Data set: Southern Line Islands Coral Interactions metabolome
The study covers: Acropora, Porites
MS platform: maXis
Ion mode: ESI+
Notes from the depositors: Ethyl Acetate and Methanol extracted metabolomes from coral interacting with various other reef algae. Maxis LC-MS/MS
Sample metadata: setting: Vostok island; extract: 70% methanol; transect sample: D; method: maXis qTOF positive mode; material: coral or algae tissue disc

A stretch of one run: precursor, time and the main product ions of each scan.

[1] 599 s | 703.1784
mass | Intensity
159.041 | 23
178.865 | 11
209.159 | 11
222.172 | 11
227.054 | 100
265.263 | 11
295.078 | 14
337.362 | 14
363.094 | 22
363.429 | 11
364.112 | 11
366.364 | 11
431.106 | 16
466.750 | 26
467.852 | 12
700.800 | 27
700.867 | 13
700.884 | 12

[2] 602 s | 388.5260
mass | Intensity
119.138 | 90
150.157 | 69
159.182 | 66
163.106 | 72
185.062 | 72
197.125 | 85
209.107 | 75
226.221 | 69
233.217 | 66
257.115 | 77
257.208 | 82
261.264 | 79
263.273 | 69
271.308 | 93
277.268 | 72
315.314 | 70
318.359 | 100
343.331 | 66

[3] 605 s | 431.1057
mass | Intensity
91.021 | 17
105.039 | 18
159.035 | 100
163.145 | 19
169.118 | 18
175.192 | 18
193.175 | 22
203.198 | 24
209.143 | 18
229.184 | 29
249.297 | 18
295.214 | 19
338.343 | 20
355.376 | 19
369.403 | 18
389.411 | 24
390.374 | 19
429.426 | 19

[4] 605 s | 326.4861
mass | Intensity
99.129 | 70
102.139 | 98
109.113 | 96
111.095 | 61
121.120 | 86
121.157 | 68
137.143 | 88
155.175 | 46
179.182 | 61
184.191 | 45
189.067 | 50
191.156 | 48
220.972 | 52
229.181 | 79
232.280 | 100
242.021 | 32
324.279 | 50

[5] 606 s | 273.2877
mass | Intensity
153.164 | 44
159.179 | 29
185.204 | 32
189.235 | 21
273.290 | 100

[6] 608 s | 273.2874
mass | Intensity
65.988 | 6
114.141 | 61
121.157 | 32
149.186 | 35
151.177 | 33
163.071 | 46
176.215 | 31
181.167 | 55
186.168 | 29
196.199 | 28
200.198 | 33
210.223 | 34
212.118 | 28
218.176 | 44
228.227 | 30
273.284 | 100

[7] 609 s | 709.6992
mass | Intensity
123.097 | 32
227.052 | 48
244.045 | 32
303.035 | 31
330.347 | 34
462.252 | 34
466.736 | 48
480.757 | 32
494.783 | 62
494.828 | 46
495.784 | 55
496.795 | 33
631.716 | 32
642.694 | 31
671.733 | 32
706.901 | 37
707.762 | 66
709.700 | 100

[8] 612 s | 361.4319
mass | Intensity
113.004 | 55
119.135 | 45
137.117 | 66
159.029 | 75
161.205 | 46
163.009 | 55
165.121 | 51
191.145 | 47
201.201 | 56
205.176 | 51
214.043 | 42
219.216 | 46
227.051 | 51
227.078 | 67
253.203 | 49
273.251 | 45
291.358 | 42
359.352 | 100

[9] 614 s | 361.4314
mass | Intensity
109.114 | 47
109.141 | 59
149.118 | 51
159.025 | 44
193.163 | 49
219.231 | 41
227.048 | 53
243.122 | 47
249.214 | 55
273.253 | 48
291.208 | 40
303.318 | 100
307.269 | 58
313.331 | 51
326.381 | 55
343.312 | 47
347.329 | 60
359.358 | 99

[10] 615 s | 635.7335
mass | Intensity
133.137 | 7
152.102 | 8
153.155 | 8
159.027 | 34
215.179 | 8
227.042 | 100
228.047 | 11
264.272 | 7
293.340 | 8
310.114 | 8
494.765 | 8
521.526 | 8
523.517 | 11
571.758 | 8
618.844 | 8
633.695 | 38
633.743 | 23
633.773 | 12

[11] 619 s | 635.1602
mass | Intensity
123.134 | 5
151.044 | 5
157.186 | 5
159.032 | 16
164.002 | 5
227.050 | 100
251.240 | 5
361.400 | 6
363.086 | 7
387.151 | 6
414.435 | 6
521.535 | 8
570.618 | 5
573.746 | 5
575.630 | 5
590.670 | 5
632.762 | 5
633.631 | 5

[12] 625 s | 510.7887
mass | Intensity
159.031 | 9
169.204 | 5
181.161 | 6
213.220 | 5
358.388 | 5
365.351 | 5
381.312 | 6
429.453 | 5
446.419 | 6
471.689 | 6
475.523 | 6
492.761 | 14
493.780 | 5
507.541 | 7
508.559 | 17
508.769 | 16
508.807 | 11
510.786 | 100
